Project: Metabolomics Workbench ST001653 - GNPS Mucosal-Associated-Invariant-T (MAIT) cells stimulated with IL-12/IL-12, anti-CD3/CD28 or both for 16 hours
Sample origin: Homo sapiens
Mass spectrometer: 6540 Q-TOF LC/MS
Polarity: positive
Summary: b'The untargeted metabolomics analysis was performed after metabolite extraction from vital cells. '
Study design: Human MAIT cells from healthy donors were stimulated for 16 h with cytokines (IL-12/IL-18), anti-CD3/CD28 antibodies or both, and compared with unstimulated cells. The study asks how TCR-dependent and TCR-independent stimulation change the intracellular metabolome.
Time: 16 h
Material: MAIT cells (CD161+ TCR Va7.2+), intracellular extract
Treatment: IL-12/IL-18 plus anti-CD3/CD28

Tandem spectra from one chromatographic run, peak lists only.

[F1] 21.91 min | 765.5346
BEGIN PEAKS
765.5329,999
743.8000,201
743.4666,165
750.4670,142
600.3679,134
753.4642,120
277.8418,114
288.9438,110
293.1356,109
750.2133,99
END PEAKS

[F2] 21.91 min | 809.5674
BEGIN PEAKS
809.5707,999
184.0702,488
787.1555,212
767.4600,144
145.1199,140
495.3036,128
793.4948,124
404.9167,121
766.0074,120
621.3707,117
END PEAKS

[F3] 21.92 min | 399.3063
BEGIN PEAKS
399.3083,999
158.9642,297
296.2923,253
90.9778,252
281.2415,189
116.0712,186
95.0839,180
201.1665,177
382.4073,143
381.3470,134
END PEAKS

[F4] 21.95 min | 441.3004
BEGIN PEAKS
441.2972,999
90.9760,108
315.1555,90
376.3190,63
129.9904,43
135.1146,36
262.1549,35
168.9371,34
401.3102,28
85.0997,27
END PEAKS

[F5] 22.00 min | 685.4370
BEGIN PEAKS
685.4363,999
670.1747,46
669.4188,46
669.6693,44
669.9183,24
665.0831,23
89.0612,21
666.6009,19
641.4050,18
662.6401,18
END PEAKS

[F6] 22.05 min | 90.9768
BEGIN PEAKS
91.0534,999
91.0916,57
END PEAKS

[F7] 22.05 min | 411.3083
BEGIN PEAKS
411.3079,999
301.1436,221
283.2783,157
89.0569,145
90.9788,142
67.0545,129
195.9665,125
339.2518,117
203.1807,87
296.2961,81
END PEAKS

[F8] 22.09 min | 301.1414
BEGIN PEAKS
301.1415,999
203.1611,752
80.9476,658
105.0668,577
71.0863,396
211.0287,294
173.1262,267
180.8554,264
240.2323,97
203.2216,43
END PEAKS

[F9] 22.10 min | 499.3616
BEGIN PEAKS
499.3598,999
226.9502,106
158.9631,104
90.9778,91
301.2104,81
378.2267,78
431.1758,77
203.0582,69
186.1255,62
164.9276,55
END PEAKS

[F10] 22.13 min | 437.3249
BEGIN PEAKS
437.3238,999
90.9774,25
421.3048,20
95.0861,18
239.1225,17
398.0566,14
334.7752,14
226.9507,13
362.3017,12
278.1998,11
END PEAKS

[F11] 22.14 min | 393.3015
BEGIN PEAKS
393.2963,999
167.0346,357
89.0584,294
71.0476,258
376.3565,190
202.1769,126
127.0732,119
90.9747,117
170.9914,115
195.1222,90
END PEAKS

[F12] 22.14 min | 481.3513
BEGIN PEAKS
481.3511,999
441.2991,49
109.1000,30
452.3354,28
270.2449,25
345.9261,25
411.2242,21
89.0602,21
263.1624,20
244.2272,20
END PEAKS

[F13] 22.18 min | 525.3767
BEGIN PEAKS
525.3763,999
471.7822,31
223.1668,30
512.4988,29
417.7619,28
89.0592,28
498.7715,26
309.1985,26
83.0844,23
90.9756,22
END PEAKS

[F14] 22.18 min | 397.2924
BEGIN PEAKS
90.9771,999
397.2917,876
243.1103,723
339.1503,521
150.0230,490
368.2104,448
172.9870,395
331.2144,390
296.2862,380
176.9209,375
END PEAKS

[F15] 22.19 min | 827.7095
BEGIN PEAKS
827.7067,999
456.7576,180
807.5003,139
192.1797,134
81.0691,108
709.9448,105
804.8450,103
813.2491,101
812.0056,100
752.5440,98
END PEAKS

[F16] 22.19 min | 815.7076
BEGIN PEAKS
815.7075,999
91.0547,178
767.9678,148
133.0835,140
757.5010,137
801.2515,128
798.0113,125
749.2648,103
264.1667,102
801.4991,102
END PEAKS

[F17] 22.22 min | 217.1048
BEGIN PEAKS
80.9473,999
217.1072,550
201.0726,282
188.9795,237
172.0719,214
80.9710,109
186.9284,45
102.1336,33
80.9930,31
201.1127,23
END PEAKS

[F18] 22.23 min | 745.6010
BEGIN PEAKS
745.6021,999
731.9587,277
731.7089,220
723.7952,159
99.0785,130
731.4589,117
709.6898,98
588.9662,88
604.5418,85
205.1439,82
END PEAKS

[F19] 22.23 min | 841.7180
BEGIN PEAKS
841.7272,999
303.1986,232
350.8753,167
292.1721,160
766.4957,151
189.1494,133
838.7870,130
89.0583,122
826.1544,104
191.8729,102
END PEAKS

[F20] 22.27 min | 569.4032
BEGIN PEAKS
569.4025,999
81.0311,32
89.0576,27
556.0973,23
380.2248,21
371.2259,20
546.3475,19
545.5342,19
564.3338,19
416.9179,18
END PEAKS

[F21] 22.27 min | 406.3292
BEGIN PEAKS
406.3324,999
360.3238,863
81.0182,659
165.0901,420
375.2252,419
221.1709,410
361.3272,363
318.1748,319
339.1556,291
90.9772,278
END PEAKS

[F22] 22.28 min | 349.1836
BEGIN PEAKS
349.1830,999
82.9434,247
241.0569,124
221.8908,106
198.9606,101
189.1463,87
80.9480,45
217.8208,30
228.8731,28
142.1149,21
END PEAKS

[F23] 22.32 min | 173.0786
BEGIN PEAKS
147.0875,999
61.9340,743
146.0806,684
148.0918,629
147.1213,148
150.1427,102
61.9499,101
147.1391,49
END PEAKS

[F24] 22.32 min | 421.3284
BEGIN PEAKS
109.1022,999
421.3272,974
90.9765,935
226.9501,877
218.9165,867
87.0621,737
87.1067,683
191.0027,653
82.9440,536
227.0656,525
END PEAKS

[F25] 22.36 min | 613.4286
BEGIN PEAKS
613.4287,999
81.0297,133
103.0742,109
90.0630,97
133.0852,81
320.2158,78
588.3424,76
178.1216,75
590.3673,74
584.0274,70
END PEAKS

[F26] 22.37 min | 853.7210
BEGIN PEAKS
853.7234,999
831.1927,414
831.8609,284
226.9508,243
832.1963,242
495.3273,193
95.0863,163
778.9791,153
278.7046,143
573.4796,142
END PEAKS

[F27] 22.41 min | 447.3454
BEGIN PEAKS
447.3427,999
149.0223,651
90.9772,579
158.9642,537
129.9859,472
71.0836,382
109.1024,360
369.7914,336
367.8012,327
316.2256,313
END PEAKS

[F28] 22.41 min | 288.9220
BEGIN PEAKS
90.9760,999
88.0762,348
227.0855,214
160.0067,161
202.9008,116
259.1149,94
101.0573,87
121.9445,29
91.0198,29
88.1092,24
END PEAKS

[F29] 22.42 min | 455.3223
BEGIN PEAKS
319.0931,999
190.0657,824
344.0919,763
178.9186,577
283.2641,568
201.1262,427
255.2508,423
273.7908,359
90.9773,351
391.2413,312
END PEAKS

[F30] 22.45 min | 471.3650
BEGIN PEAKS
471.3654,999
207.1014,121
432.7779,115
95.0495,88
408.7849,72
198.9953,61
319.7936,61
418.0598,56
385.8417,52
431.3867,48
END PEAKS

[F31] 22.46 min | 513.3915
BEGIN PEAKS
513.3957,999
89.0571,564
481.3610,487
247.1892,471
495.3809,467
153.0497,389
69.0698,365
283.2656,361
494.2983,351
503.5051,346
END PEAKS

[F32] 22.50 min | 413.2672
BEGIN PEAKS
413.2708,999
111.0810,434
357.1494,382
319.1912,337
129.9864,311
383.3638,281
80.9469,262
218.9209,171
83.0839,170
171.0051,170
END PEAKS

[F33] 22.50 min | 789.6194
BEGIN PEAKS
789.6231,999
89.0592,244
167.0694,196
733.4628,147
290.9277,144
202.1371,139
774.9813,133
466.3071,127
465.3398,127
717.4413,119
END PEAKS

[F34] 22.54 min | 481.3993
BEGIN PEAKS
481.3971,999
95.0845,124
138.1281,93
466.7474,81
353.2089,75
177.1098,73
366.2811,66
438.4209,65
294.9592,64
427.2833,63
END PEAKS

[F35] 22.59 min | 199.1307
BEGIN PEAKS
142.1600,999
62.0615,778
84.9599,606
184.2081,371
147.0369,77
85.0084,25
END PEAKS

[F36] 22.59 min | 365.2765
BEGIN PEAKS
321.1206,999
309.2119,719
80.9483,504
307.1519,468
90.9764,382
241.2355,322
300.1994,294
307.2724,269
197.0140,248
277.0912,219
END PEAKS

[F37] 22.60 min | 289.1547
BEGIN PEAKS
90.9763,999
184.8796,139
81.0705,105
206.8853,104
161.0972,103
167.9134,73
257.1264,73
198.8783,61
230.2092,56
229.2744,40
END PEAKS

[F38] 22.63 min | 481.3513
BEGIN PEAKS
481.3515,999
90.9774,61
69.0703,50
325.1416,42
220.9327,38
339.1068,38
365.2057,34
435.3672,32
254.0907,31
136.0842,30
END PEAKS

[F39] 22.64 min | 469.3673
BEGIN PEAKS
200.9514,999
207.0945,956
80.9506,834
207.1152,555
83.0093,549
426.2422,515
285.1487,481
329.1650,480
155.0883,477
437.3021,420
END PEAKS

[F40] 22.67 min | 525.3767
BEGIN PEAKS
525.3765,999
139.0705,144
89.0599,133
309.2029,128
418.2565,124
73.0635,123
133.0833,90
353.2280,87
369.2256,85
241.1370,80
END PEAKS

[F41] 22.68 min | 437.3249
BEGIN PEAKS
437.3202,999
70.0732,238
90.9759,227
318.7905,202
80.9479,177
93.0709,169
279.1597,146
220.9335,110
248.1676,91
112.0749,83
END PEAKS

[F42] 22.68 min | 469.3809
BEGIN PEAKS
469.3849,999
80.9472,200
318.7861,123
82.9439,113
446.2675,113
136.0880,104
214.9188,87
377.8125,84
90.0635,69
433.0853,68
END PEAKS

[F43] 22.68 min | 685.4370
BEGIN PEAKS
685.4352,999
675.3981,141
651.3836,135
668.1237,119
147.1015,112
648.3903,112
284.0453,110
355.0664,100
485.2965,99
318.2060,97
END PEAKS

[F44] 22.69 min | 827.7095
BEGIN PEAKS
827.7082,999
806.8423,199
331.1942,196
815.7538,187
339.1184,150
280.1953,135
760.7089,134
85.0636,133
158.9618,113
89.0592,112
END PEAKS

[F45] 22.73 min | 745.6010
BEGIN PEAKS
745.5989,999
259.1648,244
463.8643,219
724.4595,206
731.6943,167
621.3757,155
698.9276,146
689.3999,139
648.7485,130
717.4471,130
END PEAKS

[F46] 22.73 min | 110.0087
BEGIN PEAKS
81.0691,999
67.0568,915
68.0479,850
70.9637,148
72.0434,105
END PEAKS

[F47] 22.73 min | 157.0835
BEGIN PEAKS
96.9624,999
74.9318,741
103.0941,633
103.1151,76
END PEAKS

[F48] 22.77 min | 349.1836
BEGIN PEAKS
349.1841,999
324.1642,109
145.9098,102
90.9770,91
223.9292,83
93.0676,73
220.2164,50
333.1729,46
89.0604,43
252.1231,26
END PEAKS

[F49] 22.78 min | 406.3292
BEGIN PEAKS
90.9767,999
139.0046,746
361.3198,706
94.0262,610
282.9027,479
313.1981,467
170.9938,338
360.3216,332
339.8057,315
327.3628,287
END PEAKS

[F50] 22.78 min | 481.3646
BEGIN PEAKS
282.9014,999
210.9187,719
169.0797,716
133.0846,666
311.1795,662
365.2760,608
137.1276,568
149.1311,562
169.0180,556
265.1332,481
END PEAKS

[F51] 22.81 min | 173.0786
BEGIN PEAKS
146.0826,999
84.9385,697
74.9309,574
160.1115,538
126.9684,537
92.9494,489
134.0076,427
132.9012,389
92.9028,116
92.0354,112
END PEAKS

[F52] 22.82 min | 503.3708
BEGIN PEAKS
471.3414,999
69.0691,719
369.8426,656
106.9475,514
80.9476,493
439.3169,404
318.0106,385
328.8502,368
82.9445,351
379.2033,348
END PEAKS

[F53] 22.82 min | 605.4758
BEGIN PEAKS
605.4797,999
596.3571,430
578.3342,401
595.7695,389
335.8856,259
593.1500,239
501.1543,229
576.9387,221
145.1215,198
562.3119,185
END PEAKS

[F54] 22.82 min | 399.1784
BEGIN PEAKS
399.1793,999
209.9398,387
337.1098,368
104.1057,282
142.9409,256
321.2070,238
111.0434,231
95.0854,209
295.1780,195
165.0649,154
END PEAKS

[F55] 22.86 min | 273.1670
BEGIN PEAKS
84.9593,999
149.0935,468
273.1671,366
160.9051,359
140.9164,336
235.1698,267
155.0881,240
100.8826,196
100.9991,168
169.9175,139
END PEAKS

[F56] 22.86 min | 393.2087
BEGIN PEAKS
222.1120,999
187.0656,851
393.2094,841
254.8440,729
337.1929,575
269.2679,300
218.9077,285
193.1205,191
277.1948,186
321.2064,168
END PEAKS

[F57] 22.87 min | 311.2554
BEGIN PEAKS
220.0778,999
224.9097,684
151.9160,525
95.0463,225
220.1411,46
151.9505,27
END PEAKS

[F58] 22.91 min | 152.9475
BEGIN PEAKS
113.9605,999
117.0728,295
94.1495,99
END PEAKS

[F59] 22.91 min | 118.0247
BEGIN PEAKS
62.9825,999
84.9578,793
83.0600,365
88.0144,97
72.0822,83
84.9983,33
END PEAKS

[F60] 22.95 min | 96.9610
BEGIN PEAKS
76.9626,999
61.4543,110
END PEAKS

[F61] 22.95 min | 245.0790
BEGIN PEAKS
172.9330,999
84.9600,844
157.8944,696
160.8975,585
204.9570,560
149.0692,391
220.8068,390
132.9510,372
146.9114,291
150.1658,277
END PEAKS

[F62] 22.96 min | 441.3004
BEGIN PEAKS
82.9467,999
384.2786,961
275.7555,765
256.7963,704
140.9019,651
300.8015,590
96.9213,501
246.8998,415
64.9771,403
107.9656,382
END PEAKS

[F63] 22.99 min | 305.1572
BEGIN PEAKS
305.1558,999
203.8631,106
201.0913,79
194.8588,34
200.1189,21
194.8728,17
271.9316,11
172.8591,10
203.9214,9
221.1335,8
END PEAKS

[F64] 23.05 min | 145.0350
BEGIN PEAKS
104.0082,999
62.9825,980
62.9288,849
106.0038,835
100.9579,833
103.9544,729
60.9369,592
64.9255,461
72.9357,320
60.9866,274
END PEAKS

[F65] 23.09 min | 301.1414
BEGIN PEAKS
219.8603,999
135.8997,675
172.8718,660
84.9593,635
126.1027,566
85.0377,415
170.2005,383
227.1319,253
135.9280,180
200.8646,155
END PEAKS

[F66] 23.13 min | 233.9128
BEGIN PEAKS
84.9583,999
113.9057,834
145.0151,625
116.0522,577
82.9430,450
150.9132,332
120.0822,274
114.9679,242
147.9244,191
158.0463,188
END PEAKS

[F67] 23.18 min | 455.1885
BEGIN PEAKS
336.7515,999
338.9464,836
340.3448,667
379.8340,525
369.8305,492
291.0978,460
365.2595,411
419.7145,407
335.7141,240
377.2632,192
END PEAKS

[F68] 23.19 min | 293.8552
BEGIN PEAKS
69.0564,999
172.8604,667
142.1191,666
246.8942,555
105.0682,494
109.0504,320
156.8634,200
141.0703,144
166.1489,139
69.0310,126
END PEAKS

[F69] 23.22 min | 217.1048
BEGIN PEAKS
172.8597,999
144.9340,875
128.9425,750
217.1055,605
96.9604,579
137.9630,550
139.9176,462
83.0487,329
158.0790,287
114.9692,279
END PEAKS

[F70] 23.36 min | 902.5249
BEGIN PEAKS
807.1757,999
822.6229,773
710.3687,384
735.5262,380
820.4979,373
546.0354,313
855.3763,287
164.0549,279
858.4760,216
246.2796,203
END PEAKS

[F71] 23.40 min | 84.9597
BEGIN PEAKS
77.9423,999
77.9658,142
80.9365,100
77.9781,67
END PEAKS

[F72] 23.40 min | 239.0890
BEGIN PEAKS
84.9586,999
213.8891,871
95.9727,689
126.9863,670
175.9275,543
149.9064,447
72.9356,400
167.9283,357
121.8808,326
171.8622,284
END PEAKS

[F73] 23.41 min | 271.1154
BEGIN PEAKS
234.8418,999
164.8710,554
138.0869,393
213.8670,326
226.8203,323
198.9294,280
210.8807,130
218.2240,117
66.9997,113
164.9275,108
END PEAKS

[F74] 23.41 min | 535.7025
BEGIN PEAKS
469.6639,999
136.0606,997
429.2841,726
465.7584,686
192.9957,681
390.4095,662
491.6981,550
396.7936,530
467.2021,446
378.8162,429
END PEAKS

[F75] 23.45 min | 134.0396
BEGIN PEAKS
75.0018,999
64.9260,851
72.9858,508
119.0306,427
79.9421,392
93.0573,376
74.0238,300
60.9848,285
94.9017,217
84.9604,144
END PEAKS

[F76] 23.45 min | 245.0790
BEGIN PEAKS
180.8587,999
84.9606,480
158.8932,398
188.9078,372
85.0263,323
166.1903,261
129.9002,232
170.8638,218
84.9764,61
180.9061,52
END PEAKS

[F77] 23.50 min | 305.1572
BEGIN PEAKS
305.1554,999
204.8328,417
201.8616,400
143.9514,372
131.9847,343
84.9606,336
159.8740,327
112.9654,309
256.0585,206
229.8889,175
END PEAKS

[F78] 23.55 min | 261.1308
BEGIN PEAKS
232.8693,999
128.8726,943
186.9012,710
217.8997,599
261.1304,589
136.8780,480
164.0565,469
150.9127,450
113.9082,361
140.8736,328
END PEAKS

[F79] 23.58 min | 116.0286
BEGIN PEAKS
89.9385,999
89.9309,898
72.9366,669
62.9805,456
74.9322,367
72.0826,341
71.0957,162
74.9494,64
70.0661,62
89.9738,61
END PEAKS

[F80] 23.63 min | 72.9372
BEGIN PEAKS
67.9231,999
60.5112,634
67.9385,181
70.9842,60
67.9657,60
60.5396,49
60.5531,20
END PEAKS

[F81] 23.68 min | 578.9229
BEGIN PEAKS
498.1520,999
492.7634,970
561.9133,927
500.0469,909
181.0709,845
539.7201,733
560.9149,678
563.3399,414
522.5179,290
264.7679,276
END PEAKS

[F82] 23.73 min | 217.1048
BEGIN PEAKS
96.9352,999
217.1018,981
172.8625,961
135.9258,841
198.9269,824
113.9038,804
97.9211,695
129.8806,369
111.0437,347
136.9279,328
END PEAKS

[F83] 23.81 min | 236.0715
BEGIN PEAKS
133.8784,999
122.9116,939
136.0618,866
133.9088,783
177.9008,781
161.9219,741
149.9068,660
135.8705,504
151.9222,436
145.8711,273
END PEAKS

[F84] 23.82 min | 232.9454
BEGIN PEAKS
84.9604,999
108.0426,539
96.0551,247
113.9633,245
157.8949,227
221.0748,129
227.0900,129
201.8847,91
199.9876,77
108.0674,69
END PEAKS

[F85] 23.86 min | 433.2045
BEGIN PEAKS
155.0680,999
235.9640,967
110.9732,739
364.7382,713
361.8344,646
224.1102,617
311.8377,432
378.7687,379
339.2454,318
167.1701,277
END PEAKS

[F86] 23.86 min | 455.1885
BEGIN PEAKS
455.1929,999
303.9784,953
342.7530,516
359.7958,408
340.8369,361
419.7943,341
377.8285,245
232.8717,200
392.2801,198
365.7610,154
END PEAKS

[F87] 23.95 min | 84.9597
BEGIN PEAKS
84.9607,999
70.4704,208
END PEAKS

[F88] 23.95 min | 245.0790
BEGIN PEAKS
157.8973,999
118.9180,555
212.8677,397
133.9258,391
147.9106,316
137.9612,243
152.9980,198
176.2048,105
157.9344,102
156.9397,30
END PEAKS

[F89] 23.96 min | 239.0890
BEGIN PEAKS
151.9237,999
172.8615,823
198.8593,642
148.9082,636
153.8643,608
190.9343,348
185.8372,295
135.9071,286
156.8877,266
85.9454,263
END PEAKS

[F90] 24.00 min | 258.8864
BEGIN PEAKS
200.9258,999
155.8595,752
186.9155,723
205.8918,639
129.8795,591
185.9082,425
152.8955,416
223.9025,407
220.9219,236
93.9724,232
END PEAKS
